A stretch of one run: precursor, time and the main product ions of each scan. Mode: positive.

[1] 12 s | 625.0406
393.9712 / 0.02
413.9758 / 0.01
415.9724 / 0.01
455.9877 / 0.02
475.9936 / 0.02
477.9891 / 0.04
540.0061 / 0.10
541.0092 / 0.01
558.0169 / 0.03
622.0290 / 1.00
623.0318 / 0.17

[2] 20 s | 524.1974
119.0489 / 0.04
123.0437 / 0.11
124.0477 / 0.01
136.0755 / 0.66
137.0791 / 0.06
147.0444 / 0.08
148.0481 / 0.01
165.0544 / 0.83
166.0574 / 0.09
182.0809 / 1.00
183.0842 / 0.10
184.0857 / 0.01
365.1067 / 0.02

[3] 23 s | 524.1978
85.0305 / 0.03
119.0493 / 0.03
123.0439 / 0.11
136.0752 / 0.65
137.0778 / 0.09
145.0496 / 0.03
147.0436 / 0.07
153.0408 / 0.06
165.0132 / 0.03
165.0544 / 0.92
166.0568 / 0.06
182.0804 / 1.00
183.0830 / 0.13
365.1068 / 0.20

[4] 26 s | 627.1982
115.0381 / 0.03
133.0493 / 0.16
134.0543 / 0.02
153.0404 / 1.00
154.0424 / 0.05
285.0816 / 0.13
286.0840 / 0.02
542.0098 / 0.01
624.0334 / 0.12
625.0364 / 0.02

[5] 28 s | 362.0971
97.0310 / 0.06
127.0400 / 0.20
145.0468 / 0.07
149.0288 / 0.05
155.0295 / 0.08
158.9970 / 0.08
170.9976 / 0.06
182.0354 / 0.11
182.9970 / 0.06
185.0423 / 0.29
189.0075 / 0.12
191.0399 / 0.09
200.0439 / 0.09
203.0527 / 1.00
219.0177 / 0.11
237.0273 / 0.08
261.0278 / 0.06
279.0379 / 0.09

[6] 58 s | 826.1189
188.0704 / 0.28
189.0731 / 0.04
203.0510 / 0.02
205.0975 / 0.16
206.1024 / 0.02
540.0043 / 0.01
622.0294 / 1.00
623.0313 / 0.15
624.0289 / 0.02

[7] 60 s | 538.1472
146.0626 / 0.10
169.0522 / 0.04
188.0702 / 0.87
189.0723 / 0.12
205.0975 / 0.35
244.0587 / 0.13
538.1548 / 1.00

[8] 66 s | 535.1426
162.0550 / 0.52
190.0454 / 0.27
222.0750 / 0.45
241.0508 / 0.32
244.0567 / 1.00
250.0542 / 0.60
317.0867 / 0.25
422.0866 / 0.20

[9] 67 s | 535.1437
162.0543 / 1.00
222.0764 / 0.61
237.0327 / 0.19
244.0588 / 0.99
250.0527 / 0.41
317.0829 / 0.27
422.0750 / 0.17

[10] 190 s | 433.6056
85.0313 / 0.07
151.0393 / 1.00
152.0432 / 0.07
201.0067 / 0.08
219.0148 / 0.07
237.0269 / 0.13
260.0224 / 0.09
261.0287 / 0.08
278.0341 / 0.22
282.0294 / 0.11
296.0435 / 0.72
300.0403 / 0.07
314.0548 / 0.09
350.0496 / 0.07
362.0594 / 0.09
380.0641 / 0.19
387.0608 / 0.16
422.0784 / 0.16

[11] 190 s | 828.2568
97.0289 / 0.17
151.0382 / 0.16
162.0548 / 0.38
163.0559 / 0.02
181.0483 / 0.04
190.0495 / 0.31
191.0532 / 0.05
222.0761 / 1.00
223.0810 / 0.14
224.0815 / 0.02
247.0593 / 0.20
248.0642 / 0.02
265.0709 / 0.06
283.0800 / 0.08
284.0842 / 0.01
384.1315 / 0.02
704.1487 / 0.01

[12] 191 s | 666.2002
97.0294 / 0.16
151.0371 / 0.11
152.0439 / 0.03
162.0553 / 0.18
190.0511 / 0.14
222.0755 / 0.32
223.0786 / 0.03
247.0595 / 0.08
283.0815 / 0.03
539.9988 / 0.04
622.0302 / 1.00
623.0339 / 0.15
624.0289 / 0.03
646.3639 / 0.04

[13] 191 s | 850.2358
97.0295 / 0.03
151.0384 / 0.03
222.0763 / 0.06
244.0551 / 0.02
247.0618 / 0.02
422.0764 / 0.02
467.1154 / 0.02
590.1150 / 0.02
685.1750 / 0.03
688.1867 / 0.16
689.1859 / 0.06
704.1430 / 0.07
705.1699 / 0.02
766.1943 / 0.02
847.2350 / 0.02
847.7268 / 0.04
848.2309 / 0.02
850.2366 / 1.00

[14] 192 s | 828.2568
97.0290 / 0.18
151.0396 / 0.22
162.0550 / 0.42
163.0573 / 0.03
181.0468 / 0.05
190.0493 / 0.38
191.0550 / 0.04
222.0759 / 1.00
223.0781 / 0.10
224.0796 / 0.01
247.0603 / 0.15
248.0654 / 0.04
264.0876 / 0.01
265.0701 / 0.07
266.0715 / 0.01
283.0803 / 0.08
284.0849 / 0.02
384.1331 / 0.02

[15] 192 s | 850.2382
97.0303 / 0.05
190.0530 / 0.05
222.0743 / 0.06
223.0785 / 0.04
629.1691 / 0.05
688.1837 / 0.19
689.1882 / 0.07
850.2373 / 1.00

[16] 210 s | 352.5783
97.0297 / 0.09
108.0217 / 0.03
151.0393 / 1.00
152.0401 / 0.09
153.0476 / 0.03
236.0209 / 0.05
242.0332 / 0.06
254.0352 / 0.06
260.0226 / 0.12
261.0256 / 0.03
264.0171 / 0.09
278.0341 / 0.23
282.0292 / 0.12
296.0444 / 0.81
297.0470 / 0.08
300.0434 / 0.04
314.0552 / 0.18
350.0516 / 0.07

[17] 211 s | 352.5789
97.0289 / 0.06
151.0396 / 1.00
152.0418 / 0.09
161.0436 / 0.03
162.0536 / 0.03
236.0203 / 0.05
237.0290 / 0.04
242.0337 / 0.03
254.0351 / 0.08
260.0236 / 0.07
264.0188 / 0.05
278.0331 / 0.26
282.0291 / 0.07
296.0442 / 0.67
297.0482 / 0.11
300.0355 / 0.02
314.0569 / 0.25
350.0554 / 0.05

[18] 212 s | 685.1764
97.0292 / 0.35
151.0391 / 1.00
152.0421 / 0.11
162.0547 / 0.48
190.0500 / 0.41
222.0749 / 0.64
223.0808 / 0.13
244.0565 / 0.20
247.0613 / 0.19
296.0433 / 0.13
353.0803 / 0.15
380.0662 / 0.12
387.0592 / 0.18
422.0754 / 0.19
446.0750 / 0.14
467.1154 / 0.24
590.1215 / 0.21
685.1740 / 0.14

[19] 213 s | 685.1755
97.0285 / 0.26
151.0386 / 0.46
162.0544 / 0.46
190.0500 / 0.86
222.0745 / 1.00
244.0571 / 0.50
247.0602 / 0.35
467.1190 / 0.44
622.0335 / 0.37

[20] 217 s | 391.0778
110.9766 / 0.07
131.0026 / 0.07
142.9982 / 0.09
158.9964 / 0.17
161.0117 / 0.08
177.0058 / 0.10
179.0201 / 0.06
189.0048 / 0.06
201.0031 / 0.07
203.0222 / 0.09
219.0178 / 0.14
303.0500 / 1.00
304.0567 / 0.13
341.0002 / 0.09
351.0602 / 0.09
359.0087 / 0.23
377.0194 / 0.82
378.0217 / 0.16

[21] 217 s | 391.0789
116.9898 / 0.06
140.9870 / 0.07
143.0018 / 0.05
158.9931 / 0.10
177.0081 / 0.15
185.0133 / 0.06
189.0098 / 0.07
201.0113 / 0.07
203.0215 / 0.07
219.0172 / 0.16
237.0311 / 0.06
303.0507 / 0.82
304.0524 / 0.17
359.0154 / 0.14
377.0179 / 1.00
378.0187 / 0.21

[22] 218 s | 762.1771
85.0292 / 0.07
115.0382 / 0.07
129.0533 / 0.13
133.0491 / 0.09
140.0684 / 0.07
303.0503 / 0.48
304.0494 / 0.11
305.0543 / 0.11
351.0605 / 0.14
369.0695 / 0.06
391.0814 / 0.07
463.1423 / 1.00
464.1465 / 0.12
479.1087 / 0.09
497.1174 / 0.14
611.1567 / 0.07
635.0902 / 0.08
649.1100 / 0.11

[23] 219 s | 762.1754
129.0538 / 0.11
140.0674 / 0.15
303.0474 / 0.33
304.0544 / 0.08
324.0302 / 0.05
325.0310 / 0.06
331.0959 / 0.05
351.0630 / 0.05
369.0649 / 0.06
394.1102 / 0.05
463.1423 / 1.00
464.1461 / 0.16
479.1049 / 0.07
497.1147 / 0.06
611.1564 / 0.06
635.0803 / 0.07
649.1110 / 0.06

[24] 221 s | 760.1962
85.0295 / 0.16
129.0547 / 0.21
147.0636 / 0.09
287.0545 / 0.38
288.0574 / 0.10
303.0494 / 0.12
331.1007 / 0.20
365.0743 / 0.09
379.0320 / 0.08
399.0947 / 0.12
401.1192 / 0.12
403.0359 / 0.08
474.1476 / 0.10
477.1570 / 1.00
478.1613 / 0.14
617.1726 / 0.16
633.1148 / 0.76
634.1146 / 0.21

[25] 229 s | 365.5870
117.0348 / 0.22
145.0280 / 0.52
146.0313 / 0.08
149.0593 / 0.16
177.0122 / 0.05
177.0551 / 0.89
178.0602 / 0.08
203.0509 / 0.10
236.0208 / 0.06
237.0241 / 0.17
254.0344 / 0.10
260.0221 / 0.08
264.0182 / 0.08
278.0353 / 0.24
282.0275 / 0.15
296.0436 / 1.00
297.0463 / 0.10
314.0538 / 0.16

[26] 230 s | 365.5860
117.0343 / 0.25
145.0279 / 0.88
146.0305 / 0.07
149.0596 / 0.18
177.0538 / 0.98
178.0595 / 0.10
203.0529 / 0.18
219.0175 / 0.08
237.0267 / 0.17
254.0328 / 0.14
264.0180 / 0.11
278.0338 / 0.33
279.0399 / 0.07
282.0277 / 0.26
296.0426 / 1.00
297.0463 / 0.13
300.0391 / 0.11
314.0545 / 0.20

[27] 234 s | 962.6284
143.1061 / 0.06
301.1800 / 0.29
302.1835 / 0.05
303.1947 / 0.10
329.2104 / 0.06
347.2225 / 0.09
353.2122 / 0.07
371.2223 / 0.18
409.2744 / 0.16
410.2784 / 0.05
427.2849 / 0.60
428.2886 / 0.17
445.2952 / 0.73
446.2997 / 0.20
463.3057 / 1.00
464.3088 / 0.30
481.3158 / 0.19
482.3197 / 0.05

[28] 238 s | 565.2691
285.1840 / 0.06
443.2083 / 0.07
483.2430 / 0.15
501.2563 / 0.41
502.2556 / 0.12
503.2755 / 0.05
519.2662 / 0.14
520.2576 / 0.07
529.2508 / 0.11
530.2540 / 0.08
537.2761 / 0.13
547.2574 / 1.00
548.2601 / 0.25
549.2626 / 0.06
563.3186 / 0.11
565.2690 / 0.90

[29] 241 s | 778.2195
97.0284 / 0.14
145.0263 / 0.07
162.0540 / 0.14
167.0331 / 0.21
177.0545 / 1.00
178.0600 / 0.10
179.0590 / 0.05
189.0913 / 0.04
190.0505 / 0.14
191.0501 / 0.05
199.0671 / 0.03
222.0745 / 0.36
223.0812 / 0.05
245.0796 / 0.18
246.0892 / 0.04
291.0879 / 0.40
292.0939 / 0.05
309.0958 / 0.08

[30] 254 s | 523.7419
70.0673 / 0.05
104.0535 / 0.04
130.0875 / 0.05
136.0759 / 1.00
137.0791 / 0.09
147.1121 / 0.07
159.0928 / 0.14
181.0973 / 0.39
182.0984 / 0.07
209.0934 / 0.15
216.1106 / 0.06
238.1215 / 0.05
244.1092 / 0.04
298.1191 / 0.05
365.1088 / 0.04
428.2303 / 0.05
442.2491 / 0.07
499.2729 / 0.07

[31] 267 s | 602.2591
173.1307 / 0.17
175.1496 / 0.11
237.0278 / 0.16
245.1524 / 0.11
261.0283 / 0.28
263.0555 / 0.10
272.0655 / 0.74
279.0378 / 1.00
280.0431 / 0.09
321.0459 / 0.13
333.0472 / 0.09
393.0699 / 0.50
435.3246 / 0.08
483.0998 / 0.23
521.2369 / 0.18
521.7391 / 0.12
543.1230 / 0.15
602.2609 / 0.54

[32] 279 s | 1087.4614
130.0674 / 0.07
159.0923 / 0.19
296.1389 / 0.14
319.1324 / 0.09
324.1355 / 0.18
325.1359 / 0.09
398.1861 / 0.12
539.2375 / 0.15
567.2401 / 0.13
584.2623 / 0.15
879.4109 / 0.25
880.3997 / 0.13
955.4089 / 0.13
956.4031 / 0.07
1041.4619 / 1.00
1042.4630 / 0.41
1043.4673 / 0.15
1087.4587 / 0.32

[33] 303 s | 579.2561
149.1313 / 0.08
189.1629 / 0.08
191.1798 / 0.08
201.1639 / 0.20
205.1932 / 0.13
219.0167 / 0.12
237.0269 / 0.24
247.1707 / 0.08
261.0285 / 0.18
261.1844 / 0.09
279.0414 / 1.00
280.0465 / 0.10
321.0491 / 0.09
335.0292 / 0.69
336.0284 / 0.08
343.2659 / 0.11
393.0712 / 0.30
483.1008 / 0.28

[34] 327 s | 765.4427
133.0508 / 0.05
141.0180 / 0.07
163.1519 / 0.05
189.1631 / 0.10
191.1785 / 0.66
192.1795 / 0.11
201.1619 / 0.07
203.1779 / 0.39
205.1942 / 0.19
221.1929 / 0.05
235.1689 / 0.09
247.1704 / 0.13
249.1854 / 0.29
393.3493 / 0.12
439.2899 / 0.05
439.3579 / 1.00
440.3597 / 0.34
441.3621 / 0.07

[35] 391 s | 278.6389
104.1073 / 0.34
112.9915 / 0.22
125.0006 / 0.24
131.0000 / 0.16
136.9302 / 0.17
139.0313 / 0.11
149.0114 / 0.15
154.9417 / 0.13
162.9486 / 0.11
172.9526 / 0.14
180.9570 / 0.19
184.0733 / 1.00
190.9626 / 0.18
198.9676 / 0.25
210.9677 / 0.14
216.9782 / 0.33
228.9754 / 0.12
240.1002 / 0.11

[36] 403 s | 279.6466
86.0976 / 0.20
104.1073 / 0.25
112.9916 / 0.08
118.9209 / 0.10
124.9993 / 0.73
131.0006 / 0.13
136.9310 / 0.14
139.0322 / 0.07
154.9412 / 0.16
162.9456 / 0.10
172.9510 / 0.12
180.9568 / 0.23
181.0248 / 0.15
184.0729 / 1.00
190.9635 / 0.12
198.9688 / 0.19
216.9781 / 0.28
240.0997 / 0.35

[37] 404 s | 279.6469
86.0974 / 0.26
104.1083 / 0.22
112.9920 / 0.09
124.9994 / 0.62
131.0019 / 0.09
136.9304 / 0.16
139.0321 / 0.10
154.9406 / 0.21
162.9464 / 0.08
166.0642 / 0.11
172.9522 / 0.08
180.9578 / 0.14
181.0244 / 0.12
184.0737 / 1.00
190.9633 / 0.11
198.9668 / 0.19
216.9788 / 0.20
240.0991 / 0.29

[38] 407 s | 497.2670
104.1081 / 0.23
120.9667 / 0.07
184.0728 / 0.65
185.0789 / 0.06
195.0050 / 0.09
210.9682 / 0.05
228.9789 / 0.06
337.2071 / 0.18
337.2733 / 0.28
338.2082 / 0.06
377.2638 / 0.07
439.2256 / 0.17
455.1917 / 0.08
457.2321 / 0.86
458.2344 / 0.09
473.1978 / 1.00
474.2012 / 0.26
494.3215 / 0.05

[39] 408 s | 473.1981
81.0713 / 0.03
95.0872 / 0.06
98.9832 / 0.03
109.1034 / 0.05
121.0981 / 0.02
133.1008 / 0.03
147.1208 / 0.04
149.1317 / 0.04
155.0098 / 0.04
172.9523 / 0.03
173.0200 / 0.03
210.9661 / 0.03
216.0645 / 0.03
263.2364 / 0.06
306.2788 / 0.34
337.2023 / 0.05
337.2741 / 1.00
473.1951 / 0.12

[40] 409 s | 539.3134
86.0976 / 0.05
104.1075 / 0.48
146.9819 / 0.16
184.0726 / 0.06
240.1002 / 0.04
337.2047 / 0.07
337.2739 / 0.18
338.2763 / 0.04
439.2208 / 0.03
473.1974 / 0.11
483.2484 / 1.00
484.2511 / 0.15
502.2619 / 0.03
502.3305 / 0.15
503.3331 / 0.05
509.7773 / 0.06
510.2781 / 0.04
539.3141 / 0.13

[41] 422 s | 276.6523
86.1002 / 0.10
104.1068 / 0.44
112.9852 / 0.12
125.0003 / 0.17
131.0018 / 0.27
136.9288 / 0.19
139.0316 / 0.16
149.0147 / 0.13
154.9419 / 0.18
172.9515 / 0.26
180.9604 / 0.15
184.0737 / 1.00
190.9627 / 0.26
198.9676 / 0.15
210.9669 / 0.13
216.9789 / 0.20
228.9823 / 0.11
240.0997 / 0.11

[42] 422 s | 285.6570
104.1068 / 0.54
112.9910 / 0.23
118.9201 / 0.12
125.0011 / 0.19
131.0000 / 0.13
136.9310 / 0.10
139.0300 / 0.11
149.0134 / 0.09
154.9403 / 0.18
162.9498 / 0.14
172.9533 / 0.20
180.9561 / 0.32
184.0721 / 1.00
190.9608 / 0.09
198.9680 / 0.19
210.9648 / 0.23
216.9791 / 0.31
228.9773 / 0.17

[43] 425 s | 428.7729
86.0968 / 0.11
104.1058 / 0.08
124.9986 / 0.16
149.0154 / 0.10
167.0425 / 0.08
181.0237 / 0.15
184.0736 / 0.67
198.9692 / 0.08
240.0994 / 0.89
241.1007 / 0.09
281.1556 / 0.09
321.2099 / 0.21
335.1923 / 0.11
339.2209 / 1.00
340.2246 / 0.20
353.1967 / 0.12
357.2341 / 0.46
358.2350 / 0.12

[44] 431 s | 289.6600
104.1079 / 0.43
112.9931 / 0.15
125.0003 / 0.38
131.0011 / 0.24
149.0109 / 0.24
180.9574 / 0.16
184.0730 / 1.00
188.9236 / 0.14
196.9284 / 0.18
198.9656 / 0.21
214.9402 / 0.24
216.9797 / 0.32
228.9785 / 0.15
237.9916 / 0.19
240.1025 / 0.16
256.0014 / 0.53
270.9678 / 0.14
274.0116 / 0.17

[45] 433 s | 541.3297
86.0969 / 0.03
104.1076 / 0.46
146.9810 / 0.12
177.0051 / 0.04
184.0724 / 0.15
337.2039 / 0.04
339.2205 / 0.04
339.2910 / 0.19
372.1885 / 0.04
475.2131 / 0.07
485.2643 / 0.77
486.2655 / 0.10
504.3463 / 0.15
505.3452 / 0.04
511.7904 / 0.05
512.2932 / 0.03
539.3190 / 1.00
541.3275 / 0.15

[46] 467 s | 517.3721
184.0742 / 0.16
371.3130 / 0.03
409.3361 / 0.04
427.3395 / 0.04
449.2010 / 0.03
515.3693 / 0.03
517.3725 / 1.00

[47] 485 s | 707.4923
133.0861 / 0.03
184.0744 / 0.05
205.1044 / 0.02
291.2347 / 0.02
704.4777 / 0.03
705.4618 / 0.03
705.5028 / 0.03
707.4918 / 1.00

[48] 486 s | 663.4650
184.0751 / 0.03
519.4070 / 0.01
520.3973 / 0.01
622.0323 / 0.02
663.4673 / 1.00

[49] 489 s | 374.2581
81.0712 / 0.05
95.0857 / 0.06
123.1169 / 0.04
131.0015 / 0.21
133.0991 / 0.03
149.0133 / 0.28
167.0218 / 0.18
197.1214 / 0.06
206.1252 / 0.07
263.2373 / 0.06
319.1945 / 0.20
320.2002 / 0.05
337.2058 / 1.00
337.2768 / 0.06
338.2090 / 0.19
355.2163 / 0.19
356.2202 / 0.05
374.2577 / 0.04

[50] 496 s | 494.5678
184.0728 / 0.11
335.1857 / 0.06
494.5687 / 1.00

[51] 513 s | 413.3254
184.0775 / 0.01
217.1061 / 0.01
321.2038 / 0.01
339.2207 / 0.11
340.2225 / 0.03
357.2298 / 0.04
358.2357 / 0.01
413.3241 / 1.00

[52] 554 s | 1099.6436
135.1163 / 0.03
145.0494 / 0.10
163.0606 / 0.38
243.2115 / 0.04
259.2061 / 0.09
261.2215 / 0.20
262.2254 / 0.04
325.1125 / 0.05
333.2442 / 0.09
335.2586 / 1.00
336.2623 / 0.23
337.2725 / 0.14
338.2780 / 0.03
595.4747 / 0.13
596.4781 / 0.06
613.4846 / 0.41
614.4882 / 0.19
615.4900 / 0.04

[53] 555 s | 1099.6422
91.0399 / 0.04
145.0495 / 0.13
147.1158 / 0.04
163.0602 / 0.40
259.2066 / 0.08
261.2223 / 0.20
262.2244 / 0.05
263.2359 / 0.03
325.1131 / 0.04
333.2429 / 0.10
335.2580 / 1.00
336.2621 / 0.18
337.2719 / 0.12
595.4720 / 0.15
596.4747 / 0.05
613.4851 / 0.35
614.4886 / 0.18
615.4946 / 0.04

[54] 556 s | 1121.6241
163.0588 / 0.02
335.2560 / 0.03
336.2568 / 0.01
430.1855 / 0.01
569.2961 / 0.01
603.5369 / 0.02
604.5401 / 0.01
843.3997 / 0.02
1121.6256 / 1.00

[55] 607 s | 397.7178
81.0740 / 0.65
95.0860 / 1.00
105.0717 / 0.43
121.1039 / 0.75
123.1175 / 0.58
135.1166 / 0.70
138.1265 / 0.51
157.0158 / 0.51
166.1573 / 0.50
169.0159 / 0.53
174.9336 / 0.42
174.9912 / 0.48
193.0160 / 0.42
213.9357 / 0.58
215.9567 / 0.59
233.9653 / 0.63
271.9784 / 0.52
379.3102 / 0.42

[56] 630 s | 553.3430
282.2788 / 0.02
298.3566 / 0.01
441.2161 / 0.14
442.2204 / 0.03
443.2249 / 0.02
497.2797 / 1.00
498.2840 / 0.31
499.2862 / 0.04
515.2831 / 0.02
550.5525 / 0.02
550.6273 / 0.22
551.3514 / 0.05
551.5689 / 0.01
551.6343 / 0.13
553.3474 / 0.02

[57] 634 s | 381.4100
83.0874 / 0.32
186.1843 / 0.51
256.2659 / 0.42
270.2736 / 0.35
310.3149 / 0.90
328.3194 / 1.00

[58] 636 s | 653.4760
298.2770 / 0.01
317.2090 / 0.18
318.2115 / 0.02
337.2729 / 0.01
373.2306 / 0.03
374.2366 / 0.01
651.4988 / 0.01
653.4769 / 1.00

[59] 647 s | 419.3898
85.1029 / 0.05
106.0654 / 0.11
111.0454 / 0.15
112.0446 / 0.02
124.0530 / 0.02
189.0052 / 0.02
419.3903 / 1.00

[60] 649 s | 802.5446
146.9820 / 0.33
184.0730 / 0.71
185.0771 / 0.05
521.3108 / 0.20
522.3190 / 0.06
597.4875 / 0.12
598.4929 / 0.05
599.5019 / 0.03
619.4713 / 0.30
620.4756 / 0.13
621.4811 / 0.04
743.4640 / 0.28
744.4694 / 0.15
745.4739 / 0.05
799.4818 / 0.04
800.4848 / 0.03
800.5814 / 0.07
802.5485 / 1.00

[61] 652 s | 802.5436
86.0977 / 0.02
146.9811 / 0.15
184.0734 / 0.34
185.0777 / 0.02
519.2936 / 0.14
520.2975 / 0.02
523.3258 / 0.11
597.4903 / 0.08
619.4708 / 0.16
620.4718 / 0.06
743.4619 / 0.17
744.4643 / 0.09
745.4741 / 0.02
784.5894 / 0.02
799.4797 / 0.04
800.4850 / 0.02
800.5759 / 0.02
802.5522 / 1.00

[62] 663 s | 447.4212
105.0704 / 0.30
106.0733 / 0.05
122.0947 / 0.05
125.0593 / 0.39
138.0672 / 0.12
444.4125 / 0.23
445.2370 / 0.16
445.2898 / 0.05
445.4295 / 0.11
447.4212 / 1.00

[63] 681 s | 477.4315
251.0480 / 0.01
307.1094 / 0.01
363.1717 / 0.01
433.3400 / 0.02
433.4067 / 0.22
434.4092 / 0.11
435.4072 / 0.01
459.4234 / 0.02
460.4373 / 0.01
477.4318 / 1.00

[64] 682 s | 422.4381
156.1398 / 0.18
200.1998 / 0.24
256.2719 / 0.17
422.4389 / 1.00

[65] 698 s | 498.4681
97.1023 / 0.02
105.0702 / 0.60
106.0718 / 0.05
122.0975 / 0.37
123.0990 / 0.03
148.0736 / 0.02
204.1372 / 0.02
218.1601 / 0.02
386.3461 / 0.02
428.3948 / 0.02
484.4553 / 0.12
495.5706 / 0.16
496.5707 / 0.05
498.4677 / 1.00

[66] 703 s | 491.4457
270.3155 / 0.02
447.4215 / 0.23
448.4211 / 0.09
449.4248 / 0.01
473.4293 / 0.02
489.3360 / 0.01
491.4467 / 1.00

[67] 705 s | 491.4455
187.0330 / 0.06
447.4184 / 0.18
488.4486 / 0.06
488.4922 / 0.09
489.4697 / 0.07
491.4476 / 1.00

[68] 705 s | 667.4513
495.2764 / 0.06
496.2641 / 0.05
510.5626 / 0.09
608.3955 / 0.08
667.4513 / 1.00

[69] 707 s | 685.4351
685.4362 / 1.00

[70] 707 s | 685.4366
685.4365 / 1.00

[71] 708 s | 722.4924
439.2049 / 0.04
440.2052 / 0.01
495.2670 / 0.28
496.2700 / 0.09
497.2703 / 0.02
551.3292 / 0.39
552.3324 / 0.15
553.3351 / 0.02
607.3912 / 0.42
608.3950 / 0.18
609.3999 / 0.04
663.4540 / 0.34
664.4573 / 0.15
665.4608 / 0.03
685.4363 / 1.00
686.4396 / 0.25
687.4438 / 0.02
703.4480 / 0.01

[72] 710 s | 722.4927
439.2052 / 0.05
440.2125 / 0.01
495.2672 / 0.30
496.2699 / 0.09
497.2761 / 0.01
551.3300 / 0.43
552.3339 / 0.15
553.3351 / 0.03
607.3917 / 0.43
608.3949 / 0.18
609.3997 / 0.04
663.4547 / 0.35
664.4593 / 0.16
665.4600 / 0.03
685.4365 / 1.00
686.4399 / 0.26

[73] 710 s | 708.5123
439.2017 / 0.07
440.2054 / 0.04
495.2046 / 0.02
495.2654 / 0.59
496.2722 / 0.17
497.2737 / 0.03
551.3297 / 0.81
552.3334 / 0.36
553.3315 / 0.06
607.2906 / 0.03
607.3926 / 1.00
608.3970 / 0.40
609.4003 / 0.06
663.4566 / 0.87
664.4564 / 0.38
665.4628 / 0.07
666.4611 / 0.03
708.5112 / 0.04

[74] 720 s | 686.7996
615.5004 / 0.22
616.5011 / 0.14
684.4633 / 0.05
686.7988 / 1.00

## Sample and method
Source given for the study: food metagenome
Acquired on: maXis
Method: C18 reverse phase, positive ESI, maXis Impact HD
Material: food
Extract: ethanol-water
Project: GFOP - Food - Plate1-26;28
